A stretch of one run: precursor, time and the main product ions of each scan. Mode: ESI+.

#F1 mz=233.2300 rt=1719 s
dominant, >60%: 177.1191 149.1641 163.1618. major, 25-60%: 121.0585 123.1279 95.0714 135.0912 109.0900 137.1232. minor, 5-25%: 107.0344 81.1173 151.1321 191.2168 205.2404. trace, <5%: 215.2325.

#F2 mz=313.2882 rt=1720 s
dominant, >60%: 203.1829 257.2398 217.2376. major, 25-60%: 201.2177 187.1962 189.1686 215.2062 229.2009 149.1789 173.1673 163.1626 177.1861 135.1718 161.1773 147.1899 271.2731. minor, 5-25%: 205.2496 133.1181 95.1095 145.0890 123.1405 165.1847 285.2729 119.1245 179.1486 295.1692 151.1929 131.0797.

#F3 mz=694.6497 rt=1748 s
dominant, >60%: 694.6441 397.3700. minor, 5-25%: 677.5646 676.5980 327.2466 635.4240 309.2507 311.3298 636.3925 634.5116 609.0469. trace, <5%: 637.3405 606.2612 659.1411 685.4941 565.3920 607.4533 610.2354 650.6651 509.2773 686.2841 547.4186 633.6710 621.4919 439.3753 618.5607 595.3314 578.5469.

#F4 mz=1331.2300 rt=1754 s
dominant, >60%: 1313.1567. major, 25-60%: 1271.1736. minor, 5-25%: 680.4836 1299.0474 673.7172 1274.2827 1119.2185 1314.2817 1289.9008 1105.1116 1158.9767 1230.9210 1200.9943 1296.3940 1287.0592 456.1463 1245.8551 1045.5402 938.3653 589.5261 1002.6320 861.5424 874.6219 844.8006 1256.2053 1131.3340 464.4578 1073.8042.

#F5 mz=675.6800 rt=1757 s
dominant, >60%: 306.2193 305.2487. major, 25-60%: 307.2505. minor, 5-25%: 369.2809 370.4210. trace, <5%: 657.4658 371.4068 658.5266.

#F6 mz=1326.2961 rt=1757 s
dominant, >60%: 1267.8416 1177.1949 1297.0521. major, 25-60%: 1292.0834 1269.3772 1309.2920 676.0005 1279.8883 1264.4438 1096.4442 1025.1190 898.7961 959.9391 840.8379 1310.3335 1284.1824. minor, 5-25%: 484.4498 811.9507 675.0984 704.4648 1000.6591 1311.3647 1223.8052 786.0781 1129.1332 816.0009 720.5838 1082.3678.

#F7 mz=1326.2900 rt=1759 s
dominant, >60%: 674.7189 673.7287. major, 25-60%: 675.6699 1030.1910 1308.3667 1268.1058 1227.4188 1280.2729 1205.4873. minor, 5-25%: 1174.5720 1313.7875 981.9897 956.6071 1263.9606 1006.5220 381.0900 292.0026 1313.0796 1288.1163 1296.2678. trace, <5%: 731.6642.

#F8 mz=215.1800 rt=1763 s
dominant, >60%: 159.0991 133.0900 187.1444. major, 25-60%: 145.1738 121.1319. minor, 5-25%: 147.1366 135.1444 131.1442 123.0484. trace, <5%: 198.1126 197.1010.

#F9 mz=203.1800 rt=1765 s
dominant, >60%: 147.1083. major, 25-60%: 107.0475 133.0610 175.1404 161.1647. minor, 5-25%: 81.1154 119.1499 135.1285 185.1840 143.0014. trace, <5%: 162.0779 111.1420.

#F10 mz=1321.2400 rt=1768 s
dominant, >60%: 1303.4520. major, 25-60%: 1304.3263 1274.0217 1261.6783 1294.9846 1038.1677 1233.1929 1263.1538 1088.8490 721.4489 713.8297 1071.6616 1249.1440. minor, 5-25%: 1064.8234 857.4691 1302.7676 1234.0646 1188.7372 1081.2882 1149.0474 1076.8827 779.5821 991.5493 551.4118 1036.6593 1248.0516 1073.2343 720.2303.

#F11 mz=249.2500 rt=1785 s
dominant, >60%: 132.1082. major, 25-60%: 118.1093. minor, 5-25%: 231.1054.

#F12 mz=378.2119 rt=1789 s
dominant, >60%: 360.2645 361.2585. minor, 5-25%: 318.2518 343.1921 115.1098 99.1217 320.2162 123.1258 319.2057 293.0893 141.1299 290.2739 248.2551 332.2131 342.1338 333.1964 157.0586 335.0918 334.1275 113.1055 111.1415 142.0723 221.1130 231.0575 109.1384 189.0520 159.1232 289.2988.

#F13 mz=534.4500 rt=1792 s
dominant, >60%: 474.8717. minor, 5-25%: 475.8735 347.9225 415.8599 492.8828 304.9033 322.9146 288.9087 133.0859 300.9087 431.8542 317.9130 433.8723. trace, <5%: 97.0651 416.8591 356.8522 432.8447 493.8792 492.7454 177.1129 131.0704 103.0388 206.1992 341.6611 111.0815 384.3394 428.4660 280.1285.

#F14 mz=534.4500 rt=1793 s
dominant, >60%: 534.4456. major, 25-60%: 517.3159. minor, 5-25%: 516.4728 475.0613 525.3477 499.2114 474.3667 526.0639 473.6588. trace, <5%: 439.3034 476.1018 477.1454 449.2322 498.2960 415.6889 490.4682 515.8079 447.3014 361.2125 488.3577 491.3656 461.7058 453.3873 492.6673 404.3822 472.3975 418.3089 436.5282.

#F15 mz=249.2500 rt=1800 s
dominant, >60%: 132.1399. major, 25-60%: 118.1034. minor, 5-25%: 231.1451. trace, <5%: 189.0919 203.2135.

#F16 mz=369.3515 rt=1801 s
dominant, >60%: 243.1934 287.2813 233.2221. major, 25-60%: 161.1436 259.2447 257.2322 203.2542 135.0611 189.1353 147.0746 351.2079 273.2307 175.1303 219.1889 215.1494 149.1256 229.1985 247.2587. minor, 5-25%: 205.2187 179.1983 309.1479 327.1342 217.1770 313.3480 285.1834 201.1661 163.1423 123.1454.

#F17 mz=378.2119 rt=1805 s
dominant, >60%: 97.0646 99.0440 123.0804 95.0863 360.2844 318.1675 360.1171. major, 25-60%: 111.0812 96.9822 169.0007 335.8367 311.7766 126.1505 251.7203 207.7579 285.0327.

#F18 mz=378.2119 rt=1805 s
dominant, >60%: 360.2062 361.1710. major, 25-60%: 318.3036 99.0540. minor, 5-25%: 157.0525 115.0780 290.2214 343.2183 319.2569 97.0155 342.2803 248.1879 293.2094 113.0838 195.1587 350.4191 320.0952 123.1012 334.2667 231.1976 236.9554 336.1788 359.2933 317.6958 139.1081 159.1429 196.1887 121.1131.

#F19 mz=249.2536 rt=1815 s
dominant, >60%: 132.1277. major, 25-60%: 118.1217. minor, 5-25%: 231.1182.

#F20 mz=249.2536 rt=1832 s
dominant, >60%: 132.1417. major, 25-60%: 118.1324. minor, 5-25%: 231.1737. trace, <5%: 203.1612 191.1389.

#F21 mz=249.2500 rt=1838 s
dominant, >60%: 132.0888. major, 25-60%: 118.1010. minor, 5-25%: 231.1317. trace, <5%: 203.1160.

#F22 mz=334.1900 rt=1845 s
dominant, >60%: 334.1943 215.1279. major, 25-60%: 104.9921. minor, 5-25%: 99.0441 97.0646 101.0597 316.1906 115.0752 241.2751 157.0856 274.1787 113.0594. trace, <5%: 249.0627 131.0697 316.1450 228.9748.

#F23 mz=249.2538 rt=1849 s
dominant, >60%: 132.1227. major, 25-60%: 118.1493. minor, 5-25%: 231.1677. trace, <5%: 189.1108.

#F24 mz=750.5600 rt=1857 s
dominant, >60%: 732.6686. major, 25-60%: 733.6036 690.7006 689.8849. minor, 5-25%: 620.5356 692.5648 665.4160 731.7068 674.3704 691.7289 662.6006 650.6448 706.4346 663.4860 704.4251 687.7222 714.6928 715.6008 664.6909 538.4211 720.4650 522.5284 393.3490 592.4710 494.3790 551.4005 502.3481 480.2439.

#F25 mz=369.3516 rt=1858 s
dominant, >60%: 243.1857 161.1236 287.2409. major, 25-60%: 233.2842 351.2169 135.1078 259.2116 203.2078 257.2159 147.1278 189.1923 215.1619 273.3102 229.1543 175.1590 309.1800 219.2015 327.1186 149.1302 247.2521. minor, 5-25%: 123.0557 285.3147 217.1379 281.1948 313.3758 311.2507 237.1600 165.1571.

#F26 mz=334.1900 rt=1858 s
dominant, >60%: 215.1284. major, 25-60%: 104.9921. minor, 5-25%: 97.0644 113.0595 131.0687 276.1516 169.0861 101.0599 316.1880 316.2245 274.9410 127.1565 157.0845 115.0751 99.0438 140.1107 190.8151 97.9418.

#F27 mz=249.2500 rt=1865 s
dominant, >60%: 132.1067. major, 25-60%: 118.1251. minor, 5-25%: 231.1020. trace, <5%: 189.1675.

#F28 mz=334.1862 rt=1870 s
dominant, >60%: 316.2470 317.1846. major, 25-60%: 215.1228. minor, 5-25%: 273.9181 169.1475 289.8818 299.2469 115.1420 157.1014 249.1259 97.0743 171.0581 131.0343 180.2168 208.1665 276.2604 304.1924 181.1382 125.1445 137.0761 199.0601 105.0806 274.9358 149.0768 111.0222 306.3327 204.1834 232.2052.

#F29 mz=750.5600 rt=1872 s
dominant, >60%: 732.7477. major, 25-60%: 665.4484 690.7201 733.5009 692.4427 620.5108 732.0788 714.5145 689.9078. minor, 5-25%: 715.5901 687.4216 662.6486 626.6370 741.7714 676.5307 704.9686 693.4601 723.4770 691.4219 706.1989 493.3768 720.4152 507.4726 619.4197 506.4519 664.7058 634.6738 303.3294.

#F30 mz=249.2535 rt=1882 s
dominant, >60%: 132.1218. major, 25-60%: 118.0939. minor, 5-25%: 231.1404. trace, <5%: 203.2042.

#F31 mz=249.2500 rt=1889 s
dominant, >60%: 132.1467. minor, 5-25%: 231.1829. trace, <5%: 189.1971 207.1006.

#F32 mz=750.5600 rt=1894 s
dominant, >60%: 732.6787. major, 25-60%: 690.4891 665.2974 733.5114. minor, 5-25%: 692.4908 731.9855 689.6882 715.6039 620.3929 518.4256 626.6062 549.1125 493.4276 687.2854 691.2505 462.3809 741.6818 607.4885 714.3115 705.9548 666.1556 688.4874 523.7166 506.3878 494.5745 693.2571 614.5170 676.4670.

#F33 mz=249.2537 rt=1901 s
dominant, >60%: 132.1379. major, 25-60%: 118.1136. minor, 5-25%: 231.1328. trace, <5%: 189.0981.

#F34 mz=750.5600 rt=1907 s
dominant, >60%: 750.5601. major, 25-60%: 732.6729. minor, 5-25%: 665.2584 733.5081 690.2260 692.3892 731.9349 626.5381. trace, <5%: 620.4221 706.2960 714.6700 707.4487 687.4218 666.0638 691.2861 715.4670 588.5692 676.4559 720.6625 591.7094 634.3577 605.0626 621.4365 563.3990 562.5504 401.2488 283.1954 494.1150.

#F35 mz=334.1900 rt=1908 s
dominant, >60%: 316.2260 317.2083. major, 25-60%: 215.2039 275.9839 274.2523 101.1182. minor, 5-25%: 157.1362 298.3620 113.1360 290.3155 97.1334 171.1723 115.1521 99.1101 299.2357 167.1601 111.1257 105.0640 292.0463 169.1651 257.2206 288.3168 326.2114 278.2993 256.2598 187.1640 95.1286 252.0624.

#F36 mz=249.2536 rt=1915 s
dominant, >60%: 132.1225. major, 25-60%: 118.1428. minor, 5-25%: 231.1519. trace, <5%: 203.2549.

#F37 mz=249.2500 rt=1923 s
dominant, >60%: 132.1213. major, 25-60%: 118.1313. minor, 5-25%: 231.1047. trace, <5%: 189.0020 203.1456.

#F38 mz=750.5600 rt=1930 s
dominant, >60%: 283.2623 626.5878 732.7580 689.5129 750.5706 704.2858. major, 25-60%: 274.2288 538.4193 561.4918 319.2235 195.0995 146.8302 444.7452 253.2923 469.1548 236.9381 186.8750 105.9192.

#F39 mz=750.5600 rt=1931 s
dominant, >60%: 750.5589. major, 25-60%: 732.6521. minor, 5-25%: 733.5521 690.5190 665.1874 689.7513 731.8344 714.5260 692.5204. trace, <5%: 715.5292 619.6659 663.5121 676.4730 626.6385 493.3610 712.0095 721.5796 691.4524 703.7587 649.4625 581.3405 687.4570 620.4709 519.4254 592.2296 707.0255 504.5287 614.3322.

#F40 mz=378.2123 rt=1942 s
dominant, >60%: 360.3476 361.3105. major, 25-60%: 318.2407. minor, 5-25%: 99.0832 97.0784 319.2538 115.0967 247.9928 343.2060 334.2974 320.1764 141.0770 123.1299 293.2284 321.2841 113.1233 290.2486 359.3713 342.2121 317.1784 195.1562 315.2935 288.1992 369.3702 306.2140 196.1709 337.2156 332.3842.

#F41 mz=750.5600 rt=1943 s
dominant, >60%: 750.5558. minor, 5-25%: 732.7601 732.0504 690.5541 665.1220 733.4623 692.4957 715.3451 620.5228 689.7424. trace, <5%: 676.5547 662.6342 706.4569 619.3538 592.5145 626.5476 707.4667 693.4095 704.5557 687.3034 718.6828 649.1774 714.1601 479.3831 660.3856 578.5952 705.8033 548.4145.

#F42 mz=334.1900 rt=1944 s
dominant, >60%: 334.1949 215.1278. minor, 5-25%: 104.9921 316.1870 99.0435 241.2735 316.2300 119.0861 101.0585 97.0647 157.0853 120.0441 258.3189.

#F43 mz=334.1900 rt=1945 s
dominant, >60%: 316.2358 317.2789 215.2109. minor, 5-25%: 275.0927 171.1339 101.0532 274.1757 276.1118 97.1206 299.2825 167.1607 169.1689 249.1269 292.2422 271.1114 113.1326 115.0852 99.1189 290.1423 149.0695 164.1657 288.2848 250.1457 230.1389 124.9837 204.1951 111.1284 131.0700.

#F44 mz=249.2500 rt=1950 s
dominant, >60%: 132.1570. major, 25-60%: 118.1544. minor, 5-25%: 231.2165. trace, <5%: 203.1644.

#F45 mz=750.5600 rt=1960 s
dominant, >60%: 732.7747 665.2623 690.5969. major, 25-60%: 733.5984 732.0368 692.4213 715.4022 706.6227. minor, 5-25%: 626.6525 714.4343 689.5203 591.6773 676.5391 493.4082 668.4150 620.4801 562.4421 507.3025 494.4103 656.2672 687.3345 691.5970 707.6331 720.6408 662.4325 704.6323 661.4874 564.4772.

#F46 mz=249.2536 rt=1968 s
dominant, >60%: 132.1264. major, 25-60%: 118.1446. minor, 5-25%: 231.1655. trace, <5%: 189.1704 203.2214 221.2530.

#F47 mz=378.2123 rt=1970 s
dominant, >60%: 378.2128. minor, 5-25%: 360.2333 361.1820 318.2844. trace, <5%: 99.0732 319.2823 97.0734 115.1247 248.1928 113.0419 123.1393 293.0511 141.1093 195.1126 334.2798 278.0395 343.1938 290.1989 157.0213 320.1941 369.2971 101.0904 196.1066 193.1100 304.1807 171.1490 111.1196 109.0462.

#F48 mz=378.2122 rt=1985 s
dominant, >60%: 99.0435 97.0644. major, 25-60%: 142.0987 123.0805 360.2562 115.0745 192.2117 164.1123 161.9717 316.9045 109.0671.

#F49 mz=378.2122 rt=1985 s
dominant, >60%: 360.2800. major, 25-60%: 361.1956 318.1618. minor, 5-25%: 99.0599 115.1458 343.2048 101.0361 320.1445 334.2131 157.1016 319.2770 123.1425 248.1890 293.0176 290.2396 113.0332 316.9216 336.2535 315.2906 231.2115 359.3498 125.1596 141.0881 332.2690 278.1906 97.0997 111.1506 95.1215.

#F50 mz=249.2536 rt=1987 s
dominant, >60%: 132.1006. major, 25-60%: 118.1222. minor, 5-25%: 231.1595. trace, <5%: 203.1228.

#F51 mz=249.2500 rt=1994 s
dominant, >60%: 132.1353. major, 25-60%: 118.1400. minor, 5-25%: 231.1769. trace, <5%: 189.1782.

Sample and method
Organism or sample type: Homo sapiens
Acquired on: LTQ Velos ETD
Material: blood plasma
Clinical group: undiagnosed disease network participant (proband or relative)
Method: LC-MS/MS lipidomics positive mode
Study: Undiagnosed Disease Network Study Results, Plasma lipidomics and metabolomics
